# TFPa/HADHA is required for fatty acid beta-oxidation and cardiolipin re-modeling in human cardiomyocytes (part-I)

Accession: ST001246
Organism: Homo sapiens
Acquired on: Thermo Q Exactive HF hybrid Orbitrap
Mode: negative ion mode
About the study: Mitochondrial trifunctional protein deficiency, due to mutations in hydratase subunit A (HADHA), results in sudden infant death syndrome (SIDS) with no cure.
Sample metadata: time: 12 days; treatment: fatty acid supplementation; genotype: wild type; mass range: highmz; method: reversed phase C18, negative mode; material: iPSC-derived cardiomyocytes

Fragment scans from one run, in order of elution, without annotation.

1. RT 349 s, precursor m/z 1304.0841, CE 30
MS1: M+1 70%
175.9804	26%
304.2607	77%
331.2660	100%
348.2360	31%
494.0146	33%
537.1376	30%
633.4004	30%
711.1882	38%
752.5610	40%
1141.5737	35%

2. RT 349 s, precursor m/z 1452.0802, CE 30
255.2324	41%
281.2485	100%
303.2332	87%
304.2267	17%
304.2661	17%
351.7797	9%
464.3156	9%
700.5285	42%
712.3883	11%
750.5470	73%

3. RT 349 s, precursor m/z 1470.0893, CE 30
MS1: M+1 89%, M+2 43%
164.9629	11%
255.2336	39%
281.2478	100%
283.2656	19%
304.2615	25%
305.2476	75%
700.5314	51%
711.2601	15%
768.5484	50%
1351.9347	11%

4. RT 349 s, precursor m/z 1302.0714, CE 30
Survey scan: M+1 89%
200.0033	6%
303.2321	100%
304.2342	18%
464.3126	13%
750.5446	68%
871.3842	7%

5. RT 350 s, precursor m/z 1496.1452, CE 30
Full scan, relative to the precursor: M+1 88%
86.9265	8%
212.2292	8%
255.2333	34%
281.2484	100%
303.2324	13%
304.2526	45%
307.1396	9%
325.7639	9%
700.5292	44%
712.0515	12%

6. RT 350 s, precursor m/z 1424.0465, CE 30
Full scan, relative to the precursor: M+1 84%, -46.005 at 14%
255.2318	26%
281.2485	100%
304.2240	25%
304.2648	31%
700.5330	17%
712.6269	19%
730.3393	14%
1067.3031	11%
1068.9503	11%
1102.4026	12%

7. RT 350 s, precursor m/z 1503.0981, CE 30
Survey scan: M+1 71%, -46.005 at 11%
140.0107	10%
177.5073	8%
218.6228	8%
303.2327	100%
304.2444	57%
464.3139	8%
712.7856	17%
750.5403	16%
751.5457	15%
1294.7643	9%

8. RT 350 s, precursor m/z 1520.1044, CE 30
283.2640	18%
303.2329	93%
304.2148	14%
304.2516	54%
305.2481	100%
612.7877	15%
711.2645	17%
750.5452	44%
768.5618	47%
1122.3511	14%

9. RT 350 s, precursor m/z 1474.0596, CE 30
255.2328	25%
281.2485	100%
303.2329	59%
304.2441	60%
700.5260	15%
711.4297	13%
736.0033	14%
750.5493	19%
794.4028	15%
1183.8473	14%

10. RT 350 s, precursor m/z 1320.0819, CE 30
304.2287	30%
304.2619	22%
305.2502	100%
374.3670	15%
408.1249	16%
423.4675	17%
454.9714	15%
711.2185	18%
768.5331	21%
826.4535	16%

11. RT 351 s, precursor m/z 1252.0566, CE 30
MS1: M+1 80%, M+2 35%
255.2331	29%
281.2487	100%
304.2488	9%
436.2827	7%
700.5286	38%

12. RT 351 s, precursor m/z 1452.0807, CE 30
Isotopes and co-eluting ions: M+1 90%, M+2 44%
78.9578	12%
140.0109	4%
255.2323	24%
281.2487	100%
303.2330	85%
304.2328	8%
436.2820	6%
464.3129	15%
700.5311	49%
750.5452	61%
